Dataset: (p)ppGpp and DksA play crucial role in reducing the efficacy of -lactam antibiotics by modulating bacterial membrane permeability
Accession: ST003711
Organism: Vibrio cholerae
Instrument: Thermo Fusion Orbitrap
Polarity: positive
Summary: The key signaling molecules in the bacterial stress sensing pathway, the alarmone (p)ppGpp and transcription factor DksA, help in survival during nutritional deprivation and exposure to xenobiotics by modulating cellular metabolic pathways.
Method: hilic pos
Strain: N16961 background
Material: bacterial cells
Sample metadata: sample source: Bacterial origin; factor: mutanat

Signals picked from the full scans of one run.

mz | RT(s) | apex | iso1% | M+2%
842.494 | 82 | 5.0e4 | - | -
402.217 | 82 | 4.9e4 | - | -
387.322 | 82 | 4.7e4 | - | -
409.183 | 82 | 4.6e4 | - | -
628.383 | 82 | 4.6e4 | - | -
564.358 | 82 | 4.6e4 | - | -
645.937 | 82 | 4.4e4 | 82 | -
315.134 | 82 | 4.3e4 | - | -
234.206 | 82 | 4.3e4 | - | -
365.157 | 82 | 4.3e4 | - | -
244.263 | 82 | 4.2e4 | - | -
672.409 | 82 | 4.1e4 | 56 | -
650.395 | 82 | 4.1e4 | - | -
453.209 | 82 | 3.9e4 | - | -
331.223 | 82 | 3.8e4 | - | -
497.236 | 82 | 3.7e4 | - | -
694.421 | 82 | 3.6e4 | 77 | -
562.344 | 82 | 3.5e4 | - | -
541.262 | 82 | 3.4e4 | - | -
362.759 | 82 | 3.4e4 | - | -
584.356 | 82 | 3.2e4 | - | -
509.177 | 82 | 3.0e4 | - | -
372.274 | 82 | 2.9e4 | - | -
285.242 | 82 | 2.7e4 | - | -
437.266 | 82 | 2.6e4 | - | -
419.256 | 82 | 2.5e4 | - | -
390.248 | 82 | 2.5e4 | - | -
540.330 | 82 | 2.0e4 | - | -
496.304 | 82 | 1.7e4 | - | -
274.217 | 84 | 6.8e4 | - | -
300.202 | 84 | 6.2e4 | - | -
321.131 | 84 | 5.9e4 | - | -
247.075 | 84 | 5.5e4 | - | -
528.189 | 84 | 5.5e4 | - | -
606.370 | 84 | 4.9e4 | 66 | -
248.250 | 84 | 2.9e4 | - | -
156.138 | 84 | 2.6e4 | - | -
181.028 | 86 | 7.5e4 | - | -
566.428 | 86 | 6.8e4 | 31 | -
277.105 | 86 | 3.4e4 | - | -
604.384 | 86 | 1.9e4 | - | -
215.223 | 86 | 1.7e4 | - | -
378.215 | 87 | 5.8e4 | - | -
491.299 | 87 | 5.6e4 | - | -
195.123 | 87 | 5.0e4 | - | -
398.313 | 87 | 4.0e4 | 24 | -
239.149 | 87 | 3.3e4 | - | -
165.051 | 87 | 2.9e4 | - | -
511.397 | 87 | 2.3e4 | - | -
679.512 | 87 | 2.3e4 | - | -
158.012 | 87 | 1.9e4 | - | -
256.175 | 87 | 1.5e4 | - | -
236.915 | 87 | 9.9e3 | - | -
196.952 | 87 | 9.8e3 | - | -
265.131 | 89 | 5.8e4 | 14 | -
233.079 | 89 | 4.4e4 | - | -
316.223 | 89 | 3.4e4 | - | -
138.938 | 89 | 3.3e4 | - | -
330.239 | 89 | 2.4e4 | - | -
130.159 | 89 | 2.2e4 | - | -
146.081 | 89 | 1.8e4 | - | -
180.930 | 89 | 1.5e4 | - | -
454.605 | 89 | 1.2e4 | - | -
176.875 | 89 | 1.2e4 | - | -
265.155 | 89 | 1.1e4 | - | -
618.444 | 89 | 1.0e4 | - | -
302.746 | 89 | 5.8e3 | - | -
548.507 | 89 | 5.3e3 | - | -
262.758 | 91 | 5.6e4 | - | -
234.917 | 91 | 4.3e4 | - | -
136.062 | 91 | 3.4e4 | - | -
410.623 | 91 | 3.2e4 | - | -
468.582 | 91 | 2.5e4 | - | -
396.647 | 91 | 2.5e4 | - | -
484.556 | 91 | 2.1e4 | - | -
138.091 | 91 | 1.8e4 | - | -
134.081 | 91 | 1.8e4 | - | -
408.626 | 91 | 1.7e4 | - | -
488.551 | 91 | 1.6e4 | - | -
194.118 | 91 | 1.4e4 | - | -
560.486 | 91 | 1.4e4 | - | -
120.966 | 91 | 1.3e4 | - | -
546.509 | 91 | 1.2e4 | - | -
94.930 | 91 | 1.1e4 | - | -
170.854 | 91 | 1.1e4 | - | -
721.506 | 91 | 8.7e3 | - | -
116.071 | 91 | 7.8e3 | - | -
168.123 | 91 | 7.4e3 | - | -
694.374 | 91 | 7.4e3 | - | -
199.169 | 91 | 7.2e3 | - | -
142.035 | 91 | 6.4e3 | - | -
456.603 | 91 | 6.1e3 | - | -
159.113 | 91 | 5.8e3 | - | -
320.717 | 93 | 3.5e4 | - | -
394.649 | 93 | 3.4e4 | - | -
189.052 | 93 | 3.2e4 | - | -
297.133 | 93 | 3.2e4 | - | -
218.943 | 93 | 2.4e4 | - | -
318.720 | 93 | 2.3e4 | - | -
122.925 | 93 | 2.2e4 | - | -
139.915 | 93 | 2.0e4 | - | -
151.097 | 93 | 1.7e4 | - | -
271.131 | 93 | 1.6e4 | - | -
414.618 | 93 | 1.4e4 | - | -
542.514 | 93 | 1.4e4 | - | -
289.777 | 93 | 1.3e4 | - | -
452.608 | 93 | 1.0e4 | - | -
380.673 | 93 | 9.1e3 | - | -
79.990 | 93 | 9.0e3 | - | -
347.736 | 93 | 8.7e3 | - | -
202.107 | 93 | 7.9e3 | - | -
439.640 | 93 | 7.7e3 | - | -
202.180 | 93 | 7.4e3 | - | -
530.535 | 93 | 6.2e3 | - | -
108.056 | 93 | 6.0e3 | - | -
89.060 | 93 | 5.6e3 | - | -
490.548 | 93 | 5.3e3 | - | -
231.099 | 94 | 2.8e4 | - | -
470.579 | 94 | 2.6e4 | - | -
322.714 | 94 | 2.4e4 | - | -
96.922 | 94 | 1.9e4 | - | -
213.847 | 94 | 1.3e4 | - | -
472.576 | 94 | 1.3e4 | - | -
378.675 | 94 | 1.1e4 | - | -
562.483 | 94 | 1.1e4 | - | -
456.169 | 94 | 1.0e4 | - | -
297.240 | 94 | 8.3e3 | - | -
435.645 | 94 | 8.2e3 | - | -
220.902 | 94 | 8.0e3 | - | -
284.805 | 94 | 7.7e3 | - | -
98.919 | 94 | 7.3e3 | - | -
495.601 | 94 | 6.9e3 | - | -
376.678 | 94 | 6.4e3 | - | -
474.574 | 94 | 6.3e3 | - | -
739.531 | 94 | 6.1e3 | - | -
294.120 | 94 | 5.4e3 | - | -
260.761 | 96 | 5.1e4 | - | -
114.894 | 96 | 4.8e4 | - | -
338.688 | 96 | 3.8e4 | - | -
334.693 | 96 | 3.7e4 | - | -
313.214 | 96 | 3.1e4 | 21 | -
412.621 | 96 | 3.0e4 | - | -
94.065 | 96 | 2.4e4 | - | -
244.787 | 96 | 2.3e4 | - | -
486.553 | 96 | 2.2e4 | - | -
188.825 | 96 | 1.8e4 | - | -
297.058 | 96 | 1.7e4 | - | -
544.512 | 96 | 1.7e4 | - | -
287.780 | 96 | 1.7e4 | - | -
392.652 | 96 | 1.6e4 | - | -
116.891 | 96 | 1.6e4 | - | -
261.074 | 96 | 1.5e4 | - | -
558.489 | 96 | 1.5e4 | - | -
363.710 | 96 | 1.2e4 | - | -
289.141 | 96 | 1.2e4 | - | -
251.949 | 96 | 1.1e4 | - | -
421.668 | 96 | 1.1e4 | - | -
466.584 | 96 | 1.0e4 | - | -
868.375 | 96 | 1.0e4 | - | -
482.559 | 96 | 1.0e4 | - | -
248.781 | 96 | 1.0e4 | - | -
69.045 | 96 | 9.9e3 | - | -
430.244 | 96 | 9.1e3 | - | -
764.543 | 96 | 8.8e3 | - | -
299.094 | 96 | 8.7e3 | - | -
365.707 | 96 | 8.0e3 | - | -
271.806 | 96 | 7.9e3 | - | -
345.738 | 96 | 7.9e3 | - | -
324.711 | 96 | 7.7e3 | - | -
263.142 | 96 | 7.6e3 | - | -
448.254 | 96 | 7.5e3 | - | -
636.416 | 96 | 7.1e3 | - | -
513.572 | 96 | 7.0e3 | - | -
334.303 | 96 | 6.8e3 | - | -
600.473 | 96 | 6.3e3 | - | -
269.100 | 96 | 6.2e3 | - | -
526.541 | 96 | 6.0e3 | - | -
402.212 | 96 | 5.7e3 | - | -
551.144 | 96 | 5.6e3 | - | -
192.175 | 96 | 5.5e3 | - | -
349.733 | 96 | 5.5e3 | - | -
445.120 | 96 | 5.4e3 | - | -
336.691 | 98 | 5.7e4 | - | -
484.254 | 98 | 3.3e4 | 28 | -
186.828 | 98 | 3.2e4 | - | -
264.755 | 98 | 2.8e4 | - | -
353.222 | 98 | 2.5e4 | 22 | -
246.784 | 98 | 2.4e4 | - | -
299.198 | 98 | 2.0e4 | - | -
437.642 | 98 | 1.4e4 | - | -
340.686 | 98 | 1.4e4 | - | -
398.644 | 98 | 1.1e4 | - | -
620.442 | 98 | 9.9e3 | - | -
885.457 | 98 | 9.5e3 | - | -
901.431 | 98 | 8.8e3 | - | -
903.429 | 98 | 7.6e3 | - | -
158.096 | 98 | 7.1e3 | - | -
304.743 | 98 | 7.0e3 | - | -
927.316 | 98 | 6.8e3 | - | -
284.295 | 98 | 6.1e3 | - | -
75.100 | 98 | 5.9e3 | - | -
100.112 | 98 | 5.6e3 | - | -
107.070 | 98 | 5.3e3 | - | -
358.368 | 100 | 5.2e4 | - | -
680.481 | 100 | 2.1e4 | - | -
838.643 | 100 | 1.9e4 | - | -
861.570 | 100 | 1.7e4 | - | -
836.646 | 100 | 1.6e4 | - | -
824.667 | 100 | 1.5e4 | - | -
859.572 | 100 | 1.5e4 | - | -
245.100 | 100 | 1.5e4 | - | -
845.596 | 100 | 1.4e4 | - | -
863.567 | 100 | 1.2e4 | - | -
882.500 | 100 | 1.2e4 | - | -
857.575 | 100 | 1.1e4 | - | -
864.528 | 100 | 1.1e4 | - | -
843.599 | 100 | 1.0e4 | - | -
841.602 | 100 | 9.7e3 | - | -
862.531 | 100 | 9.6e3 | - | -
663.454 | 100 | 9.2e3 | 55 | -
880.502 | 100 | 9.1e3 | - | -
505.183 | 100 | 9.0e3 | - | -
878.505 | 100 | 8.0e3 | - | -
868.522 | 100 | 7.8e3 | - | -
847.593 | 100 | 7.5e3 | - | -
906.387 | 100 | 7.1e3 | - | -
452.322 | 100 | 6.4e3 | - | -
318.191 | 100 | 5.9e3 | - | -
883.460 | 100 | 5.9e3 | - | -
287.222 | 100 | 5.4e3 | - | -
775.855 | 102 | 6.9e4 | - | -
777.852 | 102 | 5.9e4 | - | -
773.858 | 102 | 5.4e4 | - | -
796.785 | 102 | 5.1e4 | - | -
192.159 | 102 | 4.7e4 | - | -
798.781 | 102 | 3.8e4 | - | -
794.787 | 102 | 3.7e4 | - | -
779.850 | 102 | 3.6e4 | - | -
771.861 | 102 | 3.1e4 | - | -
349.055 | 102 | 3.0e4 | - | -
817.714 | 102 | 2.8e4 | - | -
800.779 | 102 | 2.7e4 | - | -
819.711 | 102 | 2.7e4 | - | -
815.717 | 102 | 2.2e4 | - | -
176.038 | 102 | 2.2e4 | - | -
821.708 | 102 | 1.9e4 | - | -
792.790 | 102 | 1.9e4 | - | -
840.640 | 102 | 1.7e4 | - | -
645.937 | 102 | 1.4e4 | 94 | -
781.847 | 102 | 1.4e4 | - | -
842.637 | 102 | 1.4e4 | - | -
104.071 | 102 | 1.1e4 | - | -
346.234 | 102 | 7.9e3 | - | -
215.125 | 102 | 7.1e3 | - | -
280.163 | 102 | 6.1e3 | - | -
123.092 | 102 | 5.5e3 | - | -
752.928 | 103 | 8.5e4 | - | -
756.923 | 103 | 8.0e4 | - | -
750.932 | 103 | 4.5e4 | - | -
758.920 | 103 | 4.5e4 | - | -
122.081 | 103 | 2.7e4 | - | -
316.321 | 103 | 1.7e4 | - | -
738.951 | 103 | 1.6e4 | - | -
583.454 | 103 | 1.4e4 | - | -
340.125 | 103 | 1.0e4 | - | -
379.909 | 103 | 6.5e3 | - | -
847.446 | 103 | 5.4e3 | - | -
502.244 | 103 | 5.3e3 | - | -
732.996 | 105 | 2.1e4 | - | -
430.961 | 105 | 1.6e4 | 61 | -
894.004 | 105 | 1.1e4 | - | -
571.991 | 105 | 1.0e4 | - | -
259.093 | 105 | 9.1e3 | - | -
335.254 | 105 | 8.7e3 | - | -
116.053 | 105 | 8.6e3 | - | -
233.059 | 105 | 8.3e3 | - | -
274.318 | 107 | 7.6e4 | - | -
274.224 | 107 | 6.8e4 | - | -
137.046 | 107 | 6.7e4 | - | -
274.325 | 107 | 5.8e4 | - | -
274.215 | 107 | 5.1e4 | - | -
274.331 | 107 | 4.2e4 | - | -
362.327 | 107 | 2.8e4 | - | -
288.289 | 107 | 2.3e4 | - | -
274.007 | 107 | 2.2e4 | - | -
734.993 | 107 | 2.1e4 | - | -
127.050 | 107 | 1.9e4 | - | -
150.055 | 109 | 7.5e4 | - | -
343.296 | 109 | 5.3e4 | 19 | -
90.055 | 109 | 4.4e4 | - | -
504.348 | 109 | 2.4e4 | - | -
314.342 | 109 | 1.3e4 | - | -
274.538 | 109 | 1.3e4 | - | -
120.066 | 109 | 9.0e3 | - | -
94.032 | 109 | 8.3e3 | - | -
127.087 | 109 | 8.3e3 | - | -
154.086 | 109 | 6.6e3 | - | -
312.096 | 109 | 5.3e3 | - | -
260.258 | 110 | 2.3e4 | - | -
364.261 | 110 | 2.2e4 | - | -
818.359 | 110 | 7.1e3 | - | -
265.196 | 112 | 5.0e4 | 33 | -
886.536 | 112 | 1.7e4 | - | -
176.092 | 112 | 1.4e4 | - | -
158.081 | 112 | 1.0e4 | - | -
349.514 | 112 | 8.4e3 | - | -
286.310 | 114 | 4.8e4 | 21 | -
504.850 | 114 | 1.4e4 | - | -
247.240 | 114 | 1.3e4 | - | -
336.568 | 114 | 1.1e4 | - | -
846.442 | 114 | 7.0e3 | - | -
376.015 | 114 | 6.4e3 | - | -
470.370 | 114 | 6.1e3 | - | -
739.988 | 116 | 7.4e4 | - | -
170.081 | 116 | 3.8e4 | - | -
147.076 | 116 | 1.1e4 | - | -
197.973 | 116 | 8.8e3 | - | -
167.082 | 116 | 6.6e3 | - | -
148.097 | 116 | 6.5e3 | - | -
719.538 | 116 | 6.3e3 | - | -
521.984 | 116 | 6.3e3 | - | -
276.253 | 116 | 5.5e3 | - | -
244.227 | 116 | 5.3e3 | - | -
721.534 | 118 | 1.8e4 | - | -
494.324 | 118 | 1.3e4 | - | -
232.227 | 118 | 1.2e4 | - | -
714.030 | 118 | 1.2e4 | - | -
113.035 | 118 | 8.4e3 | - | -
625.994 | 118 | 7.6e3 | - | -
348.311 | 118 | 6.9e3 | - | -
309.971 | 118 | 5.7e3 | - | -
240.108 | 118 | 5.5e3 | - | -
293.175 | 118 | 5.2e3 | - | -
139.050 | 119 | 6.6e4 | - | -
360.977 | 119 | 4.6e4 | - | -
121.040 | 119 | 4.1e4 | - | -
161.092 | 119 | 2.7e4 | - | -
108.993 | 119 | 1.1e4 | - | -
482.325 | 119 | 1.1e4 | - | -
199.970 | 119 | 1.1e4 | - | -
616.527 | 119 | 8.5e3 | - | -
413.980 | 119 | 8.5e3 | - | -
123.092 | 119 | 6.8e3 | - | -
428.020 | 119 | 5.8e3 | - | -
724.014 | 119 | 5.8e3 | - | -
378.012 | 119 | 5.3e3 | - | -
564.522 | 121 | 3.8e4 | - | -
561.527 | 121 | 3.6e4 | - | -
728.005 | 121 | 3.4e4 | - | -
723.532 | 121 | 3.0e4 | - | -
883.540 | 121 | 2.7e4 | - | -
884.538 | 121 | 2.7e4 | - | -
725.529 | 121 | 2.0e4 | - | -
518.265 | 121 | 1.7e4 | - | -
303.979 | 121 | 1.4e4 | - | -
666.055 | 121 | 1.2e4 | - | -
720.536 | 121 | 1.2e4 | - | -
615.528 | 121 | 9.0e3 | - | -
680.993 | 121 | 7.4e3 | - | -
158.981 | 121 | 7.0e3 | - | -
289.257 | 121 | 6.8e3 | - | -
292.000 | 121 | 5.6e3 | - | -
563.524 | 123 | 5.1e4 | - | -
718.022 | 123 | 2.6e4 | - | -
741.984 | 123 | 2.6e4 | - | -
286.044 | 123 | 1.2e4 | - | -
449.049 | 123 | 9.4e3 | - | -
727.526 | 123 | 9.4e3 | - | -
618.524 | 123 | 8.1e3 | - | -
350.512 | 123 | 7.3e3 | - | -
163.123 | 123 | 7.1e3 | - | -
929.074 | 123 | 6.6e3 | - | -
375.017 | 123 | 6.5e3 | - | -
563.024 | 123 | 6.0e3 | - | -
251.067 | 123 | 5.8e3 | - | -
492.249 | 124 | 2.2e4 | - | -
716.026 | 124 | 2.0e4 | - | -
560.528 | 124 | 1.7e4 | - | -
144.066 | 124 | 1.4e4 | - | -
183.035 | 124 | 9.0e3 | - | -
710.571 | 124 | 8.1e3 | - | -
258.279 | 124 | 7.1e3 | - | -
925.081 | 124 | 7.1e3 | - | -
219.209 | 124 | 6.9e3 | - | -
559.530 | 124 | 6.6e3 | - | -
252.973 | 124 | 6.4e3 | - | -
436.282 | 124 | 5.6e3 | - | -
471.557 | 126 | 4.2e4 | - | -
419.552 | 126 | 4.1e4 | - | -
246.097 | 126 | 2.9e4 | - | -
264.108 | 126 | 2.1e4 | - | -
881.543 | 126 | 1.4e4 | - | -
525.559 | 126 | 1.3e4 | - | -
730.999 | 126 | 1.1e4 | - | -
519.987 | 126 | 9.1e3 | - | -
484.019 | 126 | 8.0e3 | - | -
868.083 | 126 | 7.8e3 | - | -
579.561 | 126 | 6.4e3 | - | -
820.071 | 126 | 5.8e3 | - | -
426.262 | 128 | 3.4e4 | 17 | -
